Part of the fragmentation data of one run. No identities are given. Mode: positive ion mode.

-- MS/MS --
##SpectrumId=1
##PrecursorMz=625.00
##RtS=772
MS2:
- 89.0600: 35
- 100.0759: 62
- 124.0868: 36
- 133.0864: 66
- 144.0779: 27
- 177.1125: 29
- 201.0465: 109
- 270.2796: 61
- 279.0938: 124
- 296.2379: 28
- 306.2228: 28
- 308.2368: 33
- 310.2526: 40
- 312.3257: 34
- 316.2084: 31
- 320.2386: 29
- 322.2524: 33
- 324.2683: 49
- 338.2832: 61
- 352.3575: 51
- 358.3469: 44
- 413.3234: 50
- 443.3342: 36
- 455.3711: 30
- 495.3325: 31
- 515.2632: 37
- 576.3842: 72
- 576.8854: 38
- 598.3964: 419
- 598.8981: 262
- 599.4005: 97
- 606.3818: 27
- 620.4095: 1000
- 620.9111: 666
- 621.4122: 237
- 621.9131: 63

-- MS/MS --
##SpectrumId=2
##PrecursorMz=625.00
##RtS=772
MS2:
- 89.0606: 32
- 100.0762: 57
- 124.0868: 36
- 133.0867: 65
- 144.0776: 25
- 177.1129: 29
- 201.0466: 128
- 270.2801: 65
- 279.0940: 132
- 306.2227: 25
- 308.2382: 36
- 310.2531: 39
- 316.2079: 30
- 318.2225: 26
- 320.2381: 26
- 322.2543: 32
- 324.2686: 52
- 338.2843: 56
- 352.3582: 53
- 358.3475: 44
- 413.3236: 48
- 443.3341: 39
- 487.3602: 25
- 515.2631: 39
- 576.3841: 114
- 576.8865: 68
- 577.3871: 30
- 598.3970: 560
- 598.8986: 355
- 599.4008: 129
- 599.9018: 30
- 606.3847: 36
- 620.4099: 1000
- 620.9119: 656
- 621.4131: 250
- 621.9147: 66

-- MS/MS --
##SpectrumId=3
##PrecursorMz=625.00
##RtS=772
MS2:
- 89.0600: 36
- 100.0762: 76
- 124.0868: 36
- 133.0865: 66
- 177.1131: 28
- 201.0468: 145
- 270.2791: 67
- 279.0936: 143
- 296.2378: 27
- 308.2381: 34
- 310.2530: 45
- 316.2090: 26
- 318.2213: 26
- 320.2379: 29
- 322.2527: 34
- 324.2688: 50
- 338.2852: 47
- 352.3572: 55
- 358.3471: 46
- 413.3246: 52
- 443.3351: 38
- 487.3608: 26
- 515.2625: 41
- 576.3834: 192
- 576.8855: 119
- 577.3862: 47
- 598.3969: 762
- 598.8983: 462
- 599.4007: 179
- 599.9006: 44
- 606.3872: 44
- 606.8857: 26
- 620.4095: 1000
- 620.9113: 630
- 621.4131: 233
- 621.9139: 61

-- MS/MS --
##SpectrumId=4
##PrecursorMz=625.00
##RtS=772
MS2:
- 89.0597: 35
- 100.0761: 76
- 124.0865: 41
- 133.0869: 81
- 177.1125: 33
- 201.0466: 150
- 270.2795: 59
- 279.0933: 161
- 296.2390: 36
- 308.2370: 40
- 310.2526: 57
- 318.2228: 31
- 320.2368: 34
- 322.2536: 38
- 324.2684: 51
- 338.2852: 42
- 352.3573: 62
- 358.3470: 56
- 411.3460: 30
- 413.3244: 57
- 443.3336: 50
- 515.2613: 49
- 554.3732: 52
- 576.3842: 361
- 576.8853: 213
- 577.3867: 79
- 598.3969: 1000
- 598.8987: 648
- 599.4022: 230
- 599.9005: 59
- 606.3848: 68
- 606.8876: 39
- 620.4096: 944
- 620.9114: 623
- 621.4130: 232
- 621.9153: 62

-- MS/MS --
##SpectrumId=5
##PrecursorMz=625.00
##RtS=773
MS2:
- 89.0597: 37
- 100.0761: 72
- 124.0868: 40
- 133.0863: 68
- 177.1131: 37
- 201.0467: 129
- 270.2792: 48
- 279.0937: 128
- 296.2370: 33
- 308.2378: 40
- 310.2535: 50
- 318.2233: 30
- 320.2377: 29
- 322.2540: 35
- 324.2690: 54
- 338.2834: 31
- 352.3587: 45
- 358.3475: 51
- 413.3239: 58
- 443.3348: 42
- 515.2623: 47
- 554.3721: 79
- 554.8748: 46
- 576.3837: 482
- 576.8851: 287
- 577.3876: 111
- 598.3967: 1000
- 598.8986: 634
- 599.4023: 242
- 599.9015: 66
- 606.3841: 64
- 606.8841: 35
- 620.4100: 650
- 620.9122: 423
- 621.4133: 158
- 621.9136: 38

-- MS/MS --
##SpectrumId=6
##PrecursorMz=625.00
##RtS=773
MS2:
- 89.0601: 39
- 100.0758: 79
- 124.0869: 40
- 133.0861: 66
- 177.1133: 34
- 201.0463: 141
- 270.2796: 38
- 279.0934: 132
- 296.2383: 38
- 308.2366: 42
- 310.2538: 49
- 318.2228: 29
- 320.2385: 36
- 322.2527: 40
- 324.2693: 54
- 338.2848: 31
- 352.3569: 31
- 358.3466: 66
- 413.3240: 60
- 443.3335: 48
- 515.2628: 49
- 554.3700: 136
- 554.8725: 77
- 576.3838: 634
- 576.8857: 392
- 577.3871: 144
- 577.8877: 32
- 598.3967: 1000
- 598.8981: 623
- 599.4022: 229
- 599.9020: 54
- 606.3842: 57
- 606.8853: 38
- 620.4095: 430
- 620.9116: 262
- 621.4125: 102

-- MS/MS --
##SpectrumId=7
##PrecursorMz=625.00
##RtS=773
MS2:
- 89.0595: 37
- 100.0763: 98
- 124.0877: 57
- 133.0867: 80
- 201.0466: 170
- 279.0934: 173
- 296.2386: 52
- 308.2378: 56
- 310.2537: 60
- 318.2226: 43
- 320.2369: 45
- 322.2523: 49
- 324.2693: 60
- 358.3472: 70
- 413.3236: 70
- 423.2178: 38
- 443.3330: 56
- 457.3495: 37
- 487.3621: 38
- 515.2616: 57
- 554.3702: 249
- 554.8721: 143
- 555.3729: 46
- 576.3841: 877
- 576.8848: 558
- 577.3866: 188
- 577.8884: 46
- 584.3709: 37
- 598.3965: 1000
- 598.8983: 632
- 599.4017: 236
- 599.9016: 58
- 606.3851: 64
- 620.4106: 279
- 620.9108: 176
- 621.4120: 78

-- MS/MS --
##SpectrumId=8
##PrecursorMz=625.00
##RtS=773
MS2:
- 89.0603: 40
- 100.0762: 99
- 124.0871: 51
- 133.0867: 85
- 177.1131: 39
- 201.0468: 206
- 279.0935: 178
- 296.2378: 48
- 308.2372: 49
- 310.2529: 56
- 318.2230: 44
- 320.2368: 42
- 322.2536: 47
- 324.2689: 68
- 358.3475: 77
- 413.3232: 71
- 423.2147: 37
- 443.3339: 52
- 515.2620: 55
- 532.3582: 41
- 554.3704: 374
- 554.8726: 222
- 555.3746: 63
- 576.3838: 1000
- 576.8854: 592
- 577.3865: 213
- 577.8880: 56
- 584.3716: 49
- 598.3968: 733
- 598.8986: 479
- 599.4023: 182
- 599.9034: 48
- 606.3848: 51
- 620.4102: 156
- 620.9094: 83
- 621.4111: 44

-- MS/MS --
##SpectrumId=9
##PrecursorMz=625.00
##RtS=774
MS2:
- 100.0757: 100
- 124.0867: 44
- 133.0860: 64
- 177.1126: 38
- 201.0463: 175
- 279.0936: 182
- 296.2382: 65
- 308.2381: 56
- 310.2546: 61
- 318.2231: 39
- 320.2381: 46
- 322.2518: 46
- 324.2691: 69
- 358.3466: 79
- 372.3607: 39
- 387.2728: 42
- 413.3238: 79
- 423.2162: 38
- 443.3334: 54
- 457.3497: 43
- 487.3602: 39
- 515.2635: 70
- 532.3583: 81
- 532.8606: 47
- 554.3707: 509
- 554.8721: 297
- 555.3760: 104
- 576.3843: 1000
- 576.8859: 625
- 577.3878: 218
- 577.8889: 60
- 598.3969: 510
- 598.8987: 321
- 599.4023: 128
- 620.4111: 78
- 620.9124: 50

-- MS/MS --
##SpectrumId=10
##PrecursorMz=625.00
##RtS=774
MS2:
- 89.0599: 50
- 100.0760: 119
- 124.0869: 65
- 133.0866: 89
- 201.0466: 227
- 279.0937: 226
- 296.2381: 68
- 308.2373: 72
- 310.2530: 68
- 318.2226: 46
- 320.2353: 50
- 322.2527: 46
- 324.2695: 92
- 340.3578: 65
- 358.3462: 88
- 387.2738: 49
- 413.3234: 100
- 423.2168: 47
- 443.3337: 73
- 457.3487: 41
- 487.3614: 46
- 515.2622: 70
- 532.3594: 161
- 532.8594: 95
- 554.3706: 713
- 554.8720: 418
- 555.3729: 146
- 576.3835: 1000
- 576.8852: 608
- 577.3871: 207
- 577.8884: 52
- 598.3956: 327
- 598.8989: 224
- 599.4033: 82

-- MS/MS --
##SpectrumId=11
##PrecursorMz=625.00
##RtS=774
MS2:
- 100.0765: 166
- 124.0870: 75
- 133.0868: 103
- 201.0461: 336
- 279.0936: 311
- 296.2376: 83
- 308.2379: 82
- 310.2529: 88
- 318.2226: 66
- 320.2383: 78
- 322.2540: 77
- 324.2692: 119
- 340.3570: 126
- 358.3475: 116
- 372.3621: 60
- 413.3242: 114
- 423.2143: 58
- 443.3343: 92
- 457.3505: 53
- 487.3607: 52
- 515.2645: 86
- 532.3587: 309
- 532.8598: 170
- 533.3616: 63
- 554.3708: 1000
- 554.8718: 590
- 555.3736: 200
- 564.4230: 64
- 576.3837: 968
- 576.8852: 575
- 577.3876: 218
- 598.3962: 217
- 598.8981: 132
- 599.4014: 55

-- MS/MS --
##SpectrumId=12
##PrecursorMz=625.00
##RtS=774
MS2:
- 100.0759: 157
- 124.0866: 77
- 133.0868: 109
- 201.0463: 272
- 279.0942: 285
- 284.2956: 56
- 296.2377: 93
- 308.2388: 79
- 310.2531: 97
- 318.2218: 55
- 320.2368: 64
- 322.2530: 75
- 324.2688: 115
- 340.3575: 169
- 358.3484: 111
- 399.3072: 55
- 413.3239: 136
- 423.2151: 66
- 443.3350: 82
- 457.3511: 66
- 515.2635: 83
- 532.3575: 420
- 532.8589: 219
- 533.3609: 78
- 554.3704: 1000
- 554.8719: 628
- 555.3741: 198
- 564.4251: 54
- 576.3835: 662
- 576.8851: 394
- 577.3871: 158
- 598.3970: 109
- 598.8979: 64

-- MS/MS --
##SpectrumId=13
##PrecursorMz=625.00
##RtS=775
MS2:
- 100.0760: 177
- 124.0877: 92
- 133.0866: 109
- 201.0464: 309
- 279.0938: 311
- 284.2970: 63
- 296.2372: 103
- 308.2379: 103
- 310.2534: 102
- 318.2212: 64
- 320.2383: 87
- 322.2542: 77
- 324.2696: 126
- 340.3573: 212
- 358.3468: 140
- 372.3622: 62
- 413.3237: 129
- 423.2170: 74
- 443.3353: 94
- 487.3615: 64
- 510.3443: 100
- 515.2631: 96
- 532.3583: 588
- 532.8594: 305
- 533.3621: 119
- 554.3705: 1000
- 554.8728: 603
- 555.3748: 205
- 576.3839: 448
- 576.8860: 269
- 577.3878: 113
- 598.3988: 62

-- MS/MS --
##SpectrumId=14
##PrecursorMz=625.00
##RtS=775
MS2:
- 100.0755: 181
- 124.0872: 114
- 133.0864: 125
- 201.0466: 415
- 262.2531: 158
- 279.0936: 403
- 296.2379: 137
- 308.2377: 104
- 310.2534: 141
- 320.2382: 86
- 322.2530: 112
- 324.2681: 161
- 340.3575: 236
- 358.3463: 148
- 413.3245: 175
- 423.2147: 85
- 427.3581: 88
- 443.3349: 114
- 457.3531: 84
- 510.3447: 185
- 510.8479: 98
- 515.2640: 110
- 516.4775: 100
- 532.3578: 820
- 532.8588: 451
- 533.3612: 154
- 554.3708: 1000
- 554.8723: 597
- 555.3741: 204
- 576.3854: 294
- 576.8868: 174
- 577.3869: 82

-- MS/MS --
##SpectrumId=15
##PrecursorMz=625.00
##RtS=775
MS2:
- 100.0758: 266
- 124.0872: 139
- 133.0865: 136
- 201.0469: 459
- 262.2531: 355
- 279.0936: 502
- 296.2375: 167
- 308.2371: 148
- 310.2532: 165
- 318.2220: 99
- 320.2378: 120
- 322.2526: 135
- 324.2695: 224
- 340.3578: 250
- 358.3474: 181
- 372.3604: 104
- 413.3250: 188
- 423.2158: 105
- 427.3583: 221
- 443.3348: 163
- 457.3511: 105
- 510.3447: 324
- 510.8463: 151
- 515.2639: 139
- 516.4791: 237
- 532.3577: 1000
- 532.8594: 546
- 533.3624: 195
- 534.4880: 111
- 554.3704: 841
- 554.8723: 442
- 555.3738: 172
- 576.3837: 171

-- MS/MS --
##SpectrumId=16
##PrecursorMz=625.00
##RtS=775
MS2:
- 100.0758: 278
- 124.0870: 143
- 133.0857: 121
- 201.0465: 548
- 262.2532: 555
- 279.0936: 549
- 296.2382: 166
- 308.2361: 128
- 310.2530: 189
- 318.2224: 116
- 320.2382: 114
- 322.2540: 142
- 324.2685: 200
- 340.3565: 144
- 358.3474: 202
- 413.3239: 209
- 427.3564: 435
- 428.3603: 121
- 443.3335: 125
- 487.3611: 113
- 510.3436: 422
- 510.8461: 211
- 515.2631: 140
- 516.4774: 386
- 517.4800: 116
- 532.3576: 1000
- 532.8594: 556
- 533.3616: 206
- 534.4889: 214
- 554.3701: 556
- 554.8712: 286

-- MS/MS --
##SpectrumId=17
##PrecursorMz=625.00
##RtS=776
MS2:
- 100.0760: 337
- 124.0867: 187
- 133.0876: 179
- 201.0466: 712
- 262.2529: 822
- 263.2567: 166
- 279.0934: 704
- 296.2370: 189
- 308.2386: 159
- 310.2517: 220
- 318.2213: 142
- 322.2530: 177
- 324.2687: 242
- 326.3424: 210
- 358.3487: 213
- 413.3240: 242
- 427.3570: 864
- 428.3600: 240
- 443.3334: 167
- 510.3442: 664
- 510.8470: 379
- 515.2629: 157
- 516.4775: 623
- 517.4800: 202
- 532.3575: 1000
- 532.8591: 577
- 533.3625: 202
- 534.4879: 301
- 554.3707: 331
- 554.8719: 197

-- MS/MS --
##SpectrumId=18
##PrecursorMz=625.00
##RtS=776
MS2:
- 100.0760: 263
- 124.0870: 132
- 133.0872: 110
- 201.0466: 456
- 262.2530: 699
- 263.2562: 121
- 279.0938: 473
- 296.2384: 145
- 308.2386: 138
- 310.2541: 185
- 320.2381: 107
- 322.2518: 126
- 324.2688: 184
- 326.3416: 179
- 358.3466: 142
- 372.3631: 109
- 413.3236: 164
- 427.3572: 1000
- 428.3612: 302
- 443.3339: 125
- 488.3320: 116
- 510.3447: 521
- 510.8465: 253
- 515.2640: 128
- 516.4771: 545
- 517.4822: 170
- 532.3580: 585
- 532.8588: 284
- 534.4885: 282
- 554.3708: 124

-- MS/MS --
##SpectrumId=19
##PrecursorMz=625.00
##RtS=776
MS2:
- 100.0755: 176
- 124.0877: 95
- 133.0875: 85
- 201.0467: 355
- 262.2530: 532
- 263.2568: 94
- 270.2802: 134
- 279.0941: 349
- 296.2391: 100
- 308.2375: 93
- 310.2537: 123
- 318.2225: 83
- 320.2367: 83
- 322.2535: 89
- 324.2682: 129
- 326.3426: 138
- 352.3569: 99
- 358.3471: 116
- 413.3254: 141
- 427.3577: 1000
- 428.3606: 295
- 443.3344: 105
- 488.3316: 111
- 510.3441: 383
- 510.8464: 211
- 515.2635: 91
- 516.4777: 396
- 517.4802: 135
- 532.3578: 266
- 532.8618: 140
- 534.4880: 209

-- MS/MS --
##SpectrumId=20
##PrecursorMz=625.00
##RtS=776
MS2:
- 83.0864: 81
- 100.0764: 155
- 124.0867: 76
- 201.0466: 327
- 262.2531: 421
- 263.2559: 67
- 270.2798: 225
- 279.0935: 340
- 296.2383: 81
- 308.2380: 85
- 310.2527: 118
- 318.2222: 66
- 320.2372: 69
- 322.2522: 87
- 324.2697: 115
- 326.3427: 97
- 352.3580: 157
- 358.3473: 103
- 413.3242: 131
- 423.2156: 74
- 427.3574: 1000
- 428.3607: 275
- 443.3349: 89
- 457.3513: 67
- 488.3340: 149
- 510.3450: 264
- 510.8461: 131
- 515.2637: 70
- 516.4774: 286
- 517.4811: 104
- 532.3585: 138
- 532.8622: 64
- 534.4891: 148

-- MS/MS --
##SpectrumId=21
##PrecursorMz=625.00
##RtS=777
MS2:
- 83.0858: 72
- 100.0761: 152
- 124.0869: 80
- 133.0871: 68
- 201.0468: 346
- 262.2530: 273
- 270.2795: 304
- 279.0934: 307
- 296.2381: 78
- 308.2383: 74
- 310.2524: 108
- 318.2211: 63
- 320.2375: 65
- 322.2543: 76
- 324.2686: 103
- 352.3573: 226
- 358.3473: 103
- 409.3466: 70
- 413.3235: 101
- 423.2138: 62
- 427.3568: 1000
- 428.3607: 299
- 443.3352: 88
- 457.3483: 63
- 488.3333: 131
- 488.8337: 68
- 510.3440: 201
- 510.8449: 103
- 515.2634: 64
- 516.4782: 215
- 517.4801: 71
- 534.4872: 95

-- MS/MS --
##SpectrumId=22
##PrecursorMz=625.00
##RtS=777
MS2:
- 83.0859: 69
- 100.0758: 148
- 124.0870: 87
- 201.0463: 304
- 262.2531: 204
- 270.2797: 408
- 279.0937: 307
- 296.2389: 67
- 308.2379: 83
- 310.2530: 100
- 318.2230: 65
- 320.2370: 70
- 322.2534: 75
- 324.2686: 109
- 338.2851: 57
- 352.3570: 316
- 353.3623: 67
- 358.3481: 95
- 409.3461: 60
- 413.3243: 114
- 423.2159: 81
- 427.3571: 1000
- 428.3607: 309
- 443.3335: 76
- 457.3485: 60
- 487.3621: 59
- 488.3323: 162
- 488.8332: 69
- 510.3458: 159
- 510.8463: 76
- 515.2629: 60
- 516.4773: 152
- 534.4890: 67

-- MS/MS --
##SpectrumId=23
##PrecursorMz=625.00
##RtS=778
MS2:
- 100.0764: 291
- 124.0871: 181
- 133.0873: 122
- 201.0467: 815
- 262.2536: 428
- 270.2795: 686
- 279.0939: 816
- 280.0982: 128
- 296.2388: 118
- 308.2382: 179
- 310.2530: 181
- 318.2227: 112
- 320.2370: 149
- 322.2535: 179
- 324.2682: 212
- 338.2851: 146
- 352.3577: 504
- 353.3610: 111
- 358.3479: 182
- 413.3250: 169
- 423.2157: 151
- 427.3573: 1000
- 428.3604: 294
- 443.3338: 157
- 466.3183: 110
- 487.3622: 121
- 488.3341: 278
- 488.8328: 122
- 516.4777: 255
- 534.4878: 116

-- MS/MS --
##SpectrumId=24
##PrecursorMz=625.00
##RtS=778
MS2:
- 100.0759: 495
- 124.0870: 238
- 201.0465: 990
- 262.2537: 997
- 263.2569: 185
- 270.2794: 748
- 279.0936: 1000
- 280.0978: 193
- 296.2386: 172
- 308.2382: 302
- 310.2543: 277
- 318.2220: 187
- 320.2373: 238
- 322.2538: 246
- 324.2688: 315
- 338.2845: 296
- 352.3572: 609
- 358.3486: 245
- 413.3241: 258
- 423.2162: 213
- 427.3558: 896
- 428.3594: 243
- 443.3340: 268
- 457.3510: 189
- 466.3181: 204
- 487.3619: 180
- 488.3330: 309
- 516.4768: 672
- 517.4801: 213
- 534.4881: 310

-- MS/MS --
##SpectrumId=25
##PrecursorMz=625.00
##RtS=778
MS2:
- 100.0759: 374
- 124.0877: 189
- 133.0873: 134
- 201.0463: 709
- 262.2531: 1000
- 263.2568: 180
- 270.2791: 330
- 279.0936: 714
- 280.0976: 141
- 296.2374: 130
- 308.2382: 200
- 310.2538: 197
- 318.2235: 154
- 320.2376: 161
- 322.2538: 204
- 324.2687: 246
- 338.2835: 182
- 352.3573: 279
- 358.3473: 143
- 413.3241: 187
- 423.2170: 148
- 427.3560: 302
- 443.3338: 190
- 457.3507: 128
- 466.3182: 160
- 487.3609: 134
- 488.3323: 124
- 516.4770: 760
- 517.4814: 215
- 518.4908: 140
- 534.4884: 347
- 578.4409: 138

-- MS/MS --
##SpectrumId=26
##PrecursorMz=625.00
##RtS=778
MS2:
- 100.0761: 257
- 124.0869: 123
- 133.0863: 113
- 201.0467: 497
- 262.2529: 1000
- 263.2557: 169
- 270.2799: 114
- 279.0936: 492
- 296.2388: 93
- 308.2374: 153
- 310.2533: 161
- 318.2225: 113
- 320.2386: 138
- 322.2538: 147
- 324.2689: 166
- 338.2847: 131
- 358.3470: 117
- 413.3241: 119
- 427.3588: 108
- 443.3357: 148
- 457.3512: 100
- 466.3197: 113
- 487.3628: 96
- 516.4772: 770
- 517.4807: 238
- 518.4902: 160
- 534.4882: 412
- 535.4919: 116
- 578.4396: 145

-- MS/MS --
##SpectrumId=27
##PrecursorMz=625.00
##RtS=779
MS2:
- 100.0760: 201
- 124.0870: 101
- 133.0858: 71
- 201.0467: 395
- 262.2535: 1000
- 263.2568: 194
- 272.2581: 66
- 279.0944: 372
- 308.2377: 129
- 310.2537: 127
- 312.2702: 68
- 318.2219: 68
- 320.2377: 100
- 322.2542: 119
- 324.2698: 121
- 338.2854: 91
- 413.3249: 79
- 443.3346: 114
- 457.3514: 79
- 490.4355: 84
- 516.4774: 713
- 517.4808: 255
- 518.4913: 166
- 534.4886: 382
- 535.4932: 107
- 578.4393: 132
- 601.4690: 66

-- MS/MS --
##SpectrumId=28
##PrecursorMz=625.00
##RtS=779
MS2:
- 100.0759: 183
- 124.0868: 92
- 133.0864: 75
- 201.0468: 347
- 262.2532: 1000
- 263.2556: 192
- 272.2593: 73
- 279.0944: 326
- 296.2383: 66
- 308.2391: 108
- 310.2538: 124
- 312.2670: 70
- 318.2208: 66
- 320.2375: 91
- 322.2541: 89
- 324.2695: 134
- 338.2849: 69
- 413.3228: 78
- 443.3337: 107
- 457.3492: 70
- 490.4349: 162
- 504.4785: 71
- 516.4777: 735
- 517.4805: 241
- 518.4905: 143
- 534.4881: 372
- 535.4930: 113
- 578.4404: 136

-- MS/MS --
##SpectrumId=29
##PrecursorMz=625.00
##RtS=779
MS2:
- 100.0762: 208
- 124.0875: 91
- 133.0867: 77
- 201.0466: 369
- 262.2529: 1000
- 263.2558: 185
- 279.0939: 371
- 296.2381: 77
- 304.2096: 71
- 308.2372: 122
- 310.2527: 117
- 318.2221: 77
- 320.2361: 90
- 322.2540: 113
- 324.2684: 119
- 413.3261: 84
- 443.3334: 112
- 457.3501: 84
- 487.3609: 70
- 490.4338: 271
- 491.4373: 76
- 516.4769: 727
- 517.4803: 259
- 518.4915: 164
- 534.4880: 380
- 535.4919: 129
- 578.4395: 118

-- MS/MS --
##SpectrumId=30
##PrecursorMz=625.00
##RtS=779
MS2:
- 100.0759: 264
- 124.0875: 112
- 133.0860: 109
- 201.0465: 495
- 262.2534: 1000
- 263.2563: 201
- 279.0943: 476
- 285.2440: 88
- 299.2599: 89
- 304.2087: 112
- 308.2384: 152
- 310.2534: 151
- 318.2220: 102
- 320.2377: 117
- 322.2527: 135
- 324.2688: 159
- 443.3343: 132
- 457.3508: 96
- 487.3609: 88
- 490.4349: 424
- 491.4392: 129
- 509.4569: 103
- 516.4776: 798
- 517.4805: 271
- 518.4919: 158
- 534.4879: 380
- 535.4935: 114
- 578.4385: 121
- 601.4637: 90

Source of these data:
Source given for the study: cover crops
Run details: setting: hydroponic; method: UPLC T3 column, positive mode, Q-TOF DIA; material: root exudate
Data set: CoverCrop RootExudates LCMS/MS DIA
